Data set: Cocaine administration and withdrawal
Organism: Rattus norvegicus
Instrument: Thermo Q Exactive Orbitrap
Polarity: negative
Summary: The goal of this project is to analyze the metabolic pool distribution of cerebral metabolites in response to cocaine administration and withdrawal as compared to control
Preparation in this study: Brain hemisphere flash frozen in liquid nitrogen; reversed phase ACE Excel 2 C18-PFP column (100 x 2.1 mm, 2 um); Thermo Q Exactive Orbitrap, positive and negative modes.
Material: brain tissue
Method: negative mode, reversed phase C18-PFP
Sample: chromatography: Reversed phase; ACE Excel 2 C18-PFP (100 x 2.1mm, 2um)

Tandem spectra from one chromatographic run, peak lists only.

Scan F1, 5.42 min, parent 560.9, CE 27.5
  (255.3,13)
  (281.2,12)
  (282.3,7)
  (296.1,7)
  (315.3,6)
  (341.2,10)
  (343.4,4)
  (408.4,6)
  (427.4,100)
  (428.4,27)
  (429.5,8)
  (442.3,4)
  (495.8,7)
  (541.6,6)

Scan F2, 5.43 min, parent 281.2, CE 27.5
  (81.0,1)
  (83.2,3)
  (156.2,4)
  (263.2,57)
  (264.4,29)
  (281.4,100)

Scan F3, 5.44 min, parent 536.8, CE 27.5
  (200.0,17)
  (256.2,59)
  (257.4,17)
  (279.3,21)
  (297.4,93)
  (310.4,43)
  (311.5,100)
  (336.4,24)
  (403.2,42)
  (404.9,42)
  (435.3,41)
  (506.5,34)
  (507.4,61)
  (519.4,28)

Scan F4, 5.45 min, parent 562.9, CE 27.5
  (262.4,17)
  (283.1,16)
  (335.5,36)
  (343.3,37)
  (401.3,12)
  (428.5,35)
  (429.5,28)
  (454.3,21)
  (490.4,12)
  (517.7,31)
  (532.7,33)
  (535.2,15)
  (545.7,100)
  (563.2,42)

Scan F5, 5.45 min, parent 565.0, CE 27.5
  (281.4,100)
  (282.2,74)
  (283.2,2)

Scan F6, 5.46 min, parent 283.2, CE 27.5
  (96.8,7)
  (164.4,4)
  (170.2,7)
  (246.2,3)
  (262.5,6)
  (264.3,100)
  (265.4,12)
  (283.3,29)

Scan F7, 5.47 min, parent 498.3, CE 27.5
  (196.1,3)
  (203.2,2)
  (214.0,2)
  (257.3,27)
  (301.2,100)
  (302.3,6)

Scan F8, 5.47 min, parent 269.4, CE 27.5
  (241.5,2)
  (251.2,43)
  (252.3,5)
  (269.2,100)

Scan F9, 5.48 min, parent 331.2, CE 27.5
  (233.3,12)
  (287.3,100)
  (288.4,9)
  (313.3,44)
  (314.4,12)

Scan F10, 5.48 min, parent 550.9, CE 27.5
  (281.3,85)
  (294.4,21)
  (297.3,27)
  (310.6,26)
  (336.5,71)
  (419.4,37)
  (478.2,100)
  (479.3,21)
  (505.6,29)
  (518.5,36)
  (520.7,64)
  (532.6,47)
  (533.5,40)
  (536.5,23)

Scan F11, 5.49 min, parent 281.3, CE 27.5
  (83.2,2)
  (153.0,4)
  (245.4,4)
  (263.3,100)
  (264.0,24)
  (281.3,88)

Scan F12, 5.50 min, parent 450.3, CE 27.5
  (253.2,100)
  (254.3,12)
